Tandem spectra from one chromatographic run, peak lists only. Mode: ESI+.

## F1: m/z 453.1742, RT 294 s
HIGH | 54.0478,54.9735,101.0934,106.9347,152.0576,201.2579,208.8279,232.9063,253.2411,322.6633,345.0956,347.1451,349.1248,370.4122,375.1523,391.1335,393.1113,409.1471,421.1073,421.1552,435.1686

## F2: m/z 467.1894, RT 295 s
HIGH | 62.8893,103.9527,115.0755,144.9759,176.0023,182.1167,186.0427,243.2807,332.9694,363.3044,369.0287,405.1522,407.1363,423.1635,435.1251,435.1764,448.1780,449.1849

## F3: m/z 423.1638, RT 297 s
HIGH | 423.1668
LOW | 363.1546,391.1481

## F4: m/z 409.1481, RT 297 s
HIGH | 409.1447
MID | 349.1346,377.1336,377.1759,391.1434
LOW | 215.1068,247.0968,285.1140,289.1051,303.1259,317.1052,317.1435,331.1203,331.1595,335.1238,335.1621,345.1361,347.1472,359.1591,363.1490,365.1594,391.1826

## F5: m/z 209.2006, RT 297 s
HIGH | 209.2003
LOW | 127.1225,181.1005,194.1084

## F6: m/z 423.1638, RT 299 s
HIGH | 423.1668
MID | 379.1310
LOW | 140.1352,162.8746,190.8850,254.8362,333.1308,345.1366,349.1358,359.1235,361.1249,361.1622,363.1567,371.0271,386.6512,391.0992,395.1489,405.1147,405.1545,405.2452

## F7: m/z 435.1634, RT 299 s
HIGH | 435.1660
LOW | 73.9509,80.9132,112.1482,131.9981,158.1652,202.9811,222.8630,275.7438,293.1148,311.1295,329.1410,330.3053,371.1513,373.1656,375.1495,391.1403,403.1453

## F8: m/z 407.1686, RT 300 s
HIGH | 407.1730
MID | 329.1386,333.1460,347.1121,347.1601,361.1705,375.1526,389.1608
LOW | 259.1317,301.1425,325.1447,343.1559,357.1362,363.1394,375.1100,375.1917,389.1197,389.2077

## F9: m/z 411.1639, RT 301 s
HIGH | 411.1666
MID | 213.0903,231.1004,241.0850,245.1166,259.0947,273.1108,287.0901,287.1257,301.1068,315.1210,323.1257,333.1414,337.1401,343.1178,351.1178,351.1555,361.1350,365.1696,367.1343,379.1547,393.1708

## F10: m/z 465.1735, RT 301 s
HIGH | 111.0808,181.0838,224.0914,231.0987,251.1055,285.1135,327.1236,387.1523,391.1485,395.0290,403.1362,403.1757,405.1670,415.1501,419.1777,421.1406,433.1096,433.1539,447.1281,447.1694
MID | 343.1518,391.4549

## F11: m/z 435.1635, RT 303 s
HIGH | 435.1655
LOW | 177.0897,269.1166,301.1425,311.1307,313.1377,329.3793,331.1187,339.1596,343.1221,357.0992,357.1397,361.1392,361.1763,373.1652,375.1529,375.1933,391.1389,403.1457,403.1901,417.1556,417.2029

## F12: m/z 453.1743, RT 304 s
HIGH | 393.1654,435.1671

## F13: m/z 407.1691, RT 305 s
HIGH | 407.1736
MID | 347.1584,375.1542,389.1173,389.1655
LOW | 333.1460

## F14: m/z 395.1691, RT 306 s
HIGH | 299.1285,317.1399,331.1556,363.1565,377.1693,395.1736
MID | 229.0850,231.0992,243.1008,257.1164,261.1091,271.1315,275.1262,285.1126,289.1029,289.1422,303.1264,317.1042,335.1172,335.1520,345.1378,359.1509

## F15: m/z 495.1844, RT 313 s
HIGH | 123.0790,130.1109,141.8513,225.1250,307.1740,343.1226,433.1412,433.1882,449.1924,451.1561,463.1637,477.1771
MID | 57.0009,65.9790,73.0650,175.1420,421.1545

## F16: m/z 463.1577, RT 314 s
HIGH | 463.1519
LOW | 401.1592,419.1684,431.1806,445.1509,445.1931

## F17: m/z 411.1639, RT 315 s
HIGH | 411.1682
MID | 224.1265,225.1301,245.1142,255.1006,259.0955,273.1124,287.1262,291.1239,301.1064,305.1422,315.1194,333.1357,337.1449,351.1229,351.1553,361.1301,365.1794,367.1349,379.1544,393.1702,393.2136

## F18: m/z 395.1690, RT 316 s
HIGH | 299.1288,317.1399,363.1538,377.1582,395.1716
MID | 243.1016,257.1166,261.1097,271.1324,275.0899,275.1252,285.1134,289.1031,289.1423,303.1258,317.1040,321.1426,331.1565,335.1117,335.1568,345.1371,349.1700

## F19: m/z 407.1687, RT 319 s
HIGH | 407.1716
MID | 269.1160,283.1314,287.1258,301.1407,311.1268,315.1231,329.1385,343.1534,347.1117,347.1505,357.1315,361.1677,363.1406,375.1043,375.1505,389.1605
LOW | 297.1113,301.1063

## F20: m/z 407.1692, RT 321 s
HIGH | 407.1720
MID | 273.1099,283.1307,287.1290,301.1077,301.1445,311.1286,315.1253,329.1403,343.1562,347.1521,361.1643,363.1432,371.1461,375.1530,389.1597
LOW | 241.1218,269.1165,333.1414,345.1704,347.1123,357.1319

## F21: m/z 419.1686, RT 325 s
HIGH | 419.1711
MID | 299.1278,313.1442,341.1396,359.1531,373.1659,387.1509,401.1586
LOW | 253.1211,281.1169,295.1336,327.1237,327.1608,331.1549,345.1394,355.1553,357.1691,359.1150,369.1317,375.1433,387.1914,401.2021

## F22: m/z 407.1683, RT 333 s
HIGH | 407.1707
MID | 241.1220,255.1005,269.1162,273.1091,283.1307,287.1267,297.1118,301.1085,301.1435,311.1278,315.1242,329.1390,333.1378,343.1550,347.1129,347.1486,357.1356,361.1670,371.1500,375.1509,389.1617

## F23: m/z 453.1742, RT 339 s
HIGH | 453.1774
MID | 435.1655
LOW | 409.1474,421.1493

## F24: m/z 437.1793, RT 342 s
HIGH | 299.1282,359.1460,377.1697,393.1493,405.1210,405.1628,419.1698

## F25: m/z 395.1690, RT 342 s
HIGH | 317.1397,395.1708
MID | 229.1209,243.1008,257.1158,261.1093,271.1322,275.0883,275.1255,285.1127,289.1035,289.1422,299.1283,303.1245,317.1038,331.1558,333.1325,335.1541,345.1350,359.1471,363.1491,377.1579

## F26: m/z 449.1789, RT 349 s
HIGH | 449.1832
LOW | 229.1208,283.1318,297.1110,297.1469,311.1266,325.1418,329.1379,343.1536,357.1315,371.1476,375.1480,385.1667,387.1387,387.1776,389.1215,389.1597,403.1781,405.1464,405.1899,417.1547,431.1693

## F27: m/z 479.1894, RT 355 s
HIGH | 287.1275,327.1237,337.1417,355.1532,359.1514,373.1646,387.1457,401.1613,403.1351,404.9417,405.1632,406.9211,417.1888,419.1365,419.1762,422.9528,433.1906,435.1604,435.2054,447.1685,461.1805,462.0358

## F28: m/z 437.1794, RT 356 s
HIGH | 179.0685,205.0842,269.1152,271.0947,285.1111,299.1267,313.1427,317.1386,327.1215,331.1541,341.1367,345.1349,359.1498,363.1491,375.1766,377.1155,377.1637,391.1763,393.1503,405.1056,405.1546,419.1698

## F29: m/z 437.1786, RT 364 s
HIGH | 437.1836
MID | 285.1112,299.1274,313.1440,327.1226,331.1518,341.1393,359.1484,377.1609,391.1781,405.1545,419.1712
LOW | 253.1210,271.1326,303.1227,313.1077,317.1398,331.1152,345.1364,363.1426,373.1627,393.1492

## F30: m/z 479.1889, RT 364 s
HIGH | 323.1241,327.1218,355.1540,359.1470,383.1473,417.1889,419.1713,435.1512,435.2052,447.1668,461.1771

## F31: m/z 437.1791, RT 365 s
HIGH | 437.1829
MID | 299.1278,313.1439,359.1502,377.1608,419.1683
LOW | 243.1016,271.1314,285.1126,285.1480,299.0921,317.1390,327.1230,331.1565,341.1377,345.1361,363.1492,387.1466,391.1749,393.1495,405.1062,405.1505

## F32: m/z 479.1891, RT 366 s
HIGH | 479.1958
LOW | 341.1386,383.1465,417.1902,419.1726,435.1518,435.2097,447.1261,447.1682,461.1805

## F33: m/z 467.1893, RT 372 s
HIGH | 123.0791,153.0895,159.1155,217.0849,233.0796,233.1154,255.1001,255.1374,285.1472,287.1269,297.1108,311.1266,329.1019,329.1394,343.1544,357.1341,405.1886,407.1333,407.1779,423.1550,435.1698,449.1837

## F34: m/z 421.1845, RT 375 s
HIGH | 421.1898
MID | 241.1210,283.1308,287.1265,297.1469,301.1422,311.1269,315.1219,315.1580,325.1414,329.1379,329.1738,343.1536,347.1501,357.1695,361.1297,361.1645,371.1495,375.1823,377.1572,389.1611,403.1749

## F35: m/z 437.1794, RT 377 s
HIGH | 437.1815
MID | 285.1130,299.1279,313.1440,317.1393,327.1240,331.1554,341.1395,345.1354,359.1514,377.1594,391.1779,405.1514,419.1649
LOW | 215.1063,257.1149,271.1313,281.1176,327.1595,331.1196,373.1642,393.1476

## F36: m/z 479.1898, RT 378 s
HIGH | 479.1935
MID | 447.1651,461.1772
LOW | 311.1263,327.1211,341.1367,355.1529,359.1462,369.1317,373.1635,383.1433,387.1437,401.1566,401.1976,405.1483,417.1899,419.1714,435.2048

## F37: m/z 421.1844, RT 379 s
HIGH | 421.1895
MID | 255.1367,283.1312,287.1265,297.1466,301.1062,301.1421,311.1265,315.1581,325.1422,329.1375,343.1164,343.1533,347.1495,357.1686,359.1784,361.1646,371.1484,375.1807,377.1572,389.1589,403.1734

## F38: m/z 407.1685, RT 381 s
HIGH | 407.1710
MID | 241.1215,269.1167,273.1109,283.1321,287.1286,297.1135,301.1448,311.1292,315.1240,315.1600,329.1397,329.1757,343.1560,347.1516,357.1349,361.1664,375.1472,389.1557,389.1981
LOW | 227.1062,333.1310

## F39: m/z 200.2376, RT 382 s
HIGH | 200.2366
LOW | 116.1428,176.0614,177.0694,195.0803

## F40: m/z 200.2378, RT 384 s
HIGH | 200.2367
LOW | 116.1429,177.0695

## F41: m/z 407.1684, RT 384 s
HIGH | 407.1705
MID | 269.1160,283.1318,287.1287,301.1445,311.1292,315.1244,329.1392,329.1760,343.1552,347.1517,361.1660,375.1409,389.1546
LOW | 241.1219,255.1374,259.1317,297.1150,297.1463,315.1597,357.1350,389.2010

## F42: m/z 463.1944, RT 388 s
HIGH | 297.1138,297.1466,311.1299,311.1661,325.1450,329.1397,339.1608,343.1556,353.1396,353.1767,357.1336,357.1711,367.1555,371.1508,385.1653,389.1655,401.1954,403.1779,419.1605,419.2128,431.1753,445.1831

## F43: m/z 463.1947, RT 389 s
HIGH | 325.1429,339.1599,343.1542,357.1692,371.1473,385.1640,401.1937,403.1766,417.1901,419.1579,419.2138,431.1299,431.1721,445.1831

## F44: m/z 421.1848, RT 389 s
HIGH | 421.1881
MID | 255.1007,269.1161,283.1337,297.1496,301.1446,311.1295,315.1243,315.1608,325.1447,329.1396,343.1552,347.1515,357.1707,361.1631,371.1512,375.1815,389.1682,403.1734
LOW | 287.1285,297.1135,377.1593

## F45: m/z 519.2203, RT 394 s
HIGH | 475.1835,487.1595,501.2140

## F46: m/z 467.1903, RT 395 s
HIGH | 467.1943
MID | 407.1730,435.1622,449.1797
LOW | 269.1161,271.1310,273.1106,283.1317,287.1255,301.1441,311.1259,315.1223,325.1439,329.1382,339.1225,343.1559,357.1324,371.1494,375.1446,389.1594,393.1603,421.1960

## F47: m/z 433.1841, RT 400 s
HIGH | 433.1864
MID | 295.1328,313.1436,327.1595,341.1389,341.1752,355.1541,373.1657,387.1807,401.1566,415.1697
LOW | 267.1379,281.1160,299.1276,309.1485,323.1273,337.1441,355.1906,359.1494,369.1706,383.1494,415.2177

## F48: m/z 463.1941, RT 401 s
HIGH | 297.1488,311.1281,315.1594,325.1441,329.1394,339.1597,343.1549,353.1386,357.1333,357.1713,367.1539,371.1495,385.1619,389.1614,401.1941,403.1751,413.1620,417.1927,419.1563,419.2088,431.1694,445.1828

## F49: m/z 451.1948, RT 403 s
HIGH | 217.1224,281.1179,285.1483,295.1312,299.1266,313.1421,327.1215,327.1579,331.1535,341.1367,345.1330,345.1690,355.1528,359.1489,373.1645,377.1589,391.1775,401.1565,407.1603,407.2073,419.1711,433.1853

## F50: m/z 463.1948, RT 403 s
HIGH | 463.2005
MID | 445.1807
LOW | 311.1266,311.1638,325.1423,329.1370,339.1576,343.1533,353.1411,353.1674,357.1307,357.1693,367.1525,371.1462,385.1644,389.1566,401.1931,403.1757,417.1907,419.1596,419.2110,431.1696

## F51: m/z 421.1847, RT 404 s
HIGH | 421.1866
MID | 255.1371,283.1316,287.1259,297.1469,301.1422,311.1261,315.1578,325.1422,329.1376,343.1534,347.1492,357.1683,361.1645,371.1474,375.1808,377.1551,389.1578,403.1709
LOW | 297.1114,315.1218,403.2195

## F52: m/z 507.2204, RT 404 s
HIGH | 507.2240
MID | 463.1892,475.1576,475.2091,489.2192
LOW | 369.1712,429.1919

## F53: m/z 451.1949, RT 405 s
HIGH | 257.1158,271.1324,285.1478,299.1266,303.1206,313.1426,317.1375,323.1265,327.1206,327.1571,331.1530,341.1368,345.1690,355.1525,359.1480,373.1644,377.1595,391.1797,401.1579,407.1621,419.1700,433.1830

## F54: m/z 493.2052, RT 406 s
HIGH | 181.0844,221.0790,229.1205,285.1475,293.1351,309.1462,337.1400,341.1367,345.1674,351.1578,355.1525,373.1655,383.1483,387.1797,401.1567,415.1733,433.1896,443.1682,449.1684,449.2179,461.1839,475.1953

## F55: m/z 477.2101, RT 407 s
HIGH | 477.2130
MID | 339.1591,353.1744,367.1529,381.1696,399.1786,433.1776,445.1367,445.1919,459.2042
LOW | 287.1269,311.1268,311.1630,325.1420,339.1218,353.1372,357.1330,357.1654,371.1474,385.1647,417.1552,417.1964

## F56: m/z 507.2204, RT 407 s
HIGH | 507.2252
MID | 369.1701,463.1907,475.1615,475.2090,489.2154
LOW | 123.0803,135.0800,189.0908,191.1058,219.1007,309.1128,315.1229,337.1436,341.1400,383.1875,397.1665,431.1741,445.1839,445.2227,447.2065,457.1863

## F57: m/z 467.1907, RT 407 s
HIGH | 467.1923
MID | 329.1373,435.1628,449.1783
LOW | 181.0856,219.1013,229.1223,257.1169,267.1381,269.1151,283.1333,287.1290,297.1113,301.1095,311.1297,343.1556,357.1318,375.1487,389.1659,407.1829,423.2022,449.2301

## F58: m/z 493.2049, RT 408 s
HIGH | 257.1168,295.1328,309.1485,327.1596,329.1390,337.1417,341.1396,351.1595,355.1520,369.1724,373.1667,383.1517,397.1655,401.1582,415.1711,431.2064,433.1493,433.1933,449.1685,449.2202,461.1883,475.1922

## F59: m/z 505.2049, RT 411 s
HIGH | 505.2079
LOW | 135.0794,165.0895,191.1047,193.0847,295.1301,339.1584,341.1355,341.1733,353.1380,353.1728,363.1569,367.1526,367.1900,385.1645,409.1614,427.1774,443.2001,445.1837,461.2237,473.1820,487.1909

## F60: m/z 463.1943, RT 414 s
HIGH | 463.1988
MID | 431.1688
LOW | 283.1333,297.1483,311.1263,311.1619,325.1419,339.1574,343.1533,353.1373,357.1705,363.1815,367.1530,377.1949,385.1612,401.1927,403.1749,413.1570,417.1870,419.1595,419.2120,445.1775

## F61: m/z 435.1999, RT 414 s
HIGH | 269.1164,269.1536,297.1127,297.1488,301.1440,311.1646,315.1236,315.1597,325.1445,329.1389,329.1755,339.1606,343.1552,357.1711,361.1667,375.1815,385.1662,389.1960,391.1708,403.1304,403.1752,417.1904

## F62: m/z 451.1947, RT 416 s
HIGH | 451.2011
MID | 299.1272,313.1429,331.1537,341.1371,355.1531,359.1481,373.1645,391.1767,419.1710,433.1831
LOW | 217.0854,281.1149,285.1460,295.1326,301.1414,327.1224,327.1584,345.1684,377.1584,401.1580,407.2080

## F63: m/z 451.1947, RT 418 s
HIGH | 451.2005
MID | 299.1268,313.1414,331.1527,341.1363,355.1526,359.1484,373.1644,391.1790,419.1690
LOW | 257.1154,271.1315,285.1481,295.1311,317.1358,327.1273,327.1581,345.1688,377.1589,401.1567,407.2089,433.1825

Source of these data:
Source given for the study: environmental samples
Instrument: Q Exactive
Material: deep seawater dissolved organic matter
Setting: Station M, Pacific, deep water (>500 m)
Dataset: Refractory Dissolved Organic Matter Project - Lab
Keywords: dissolved organic matter
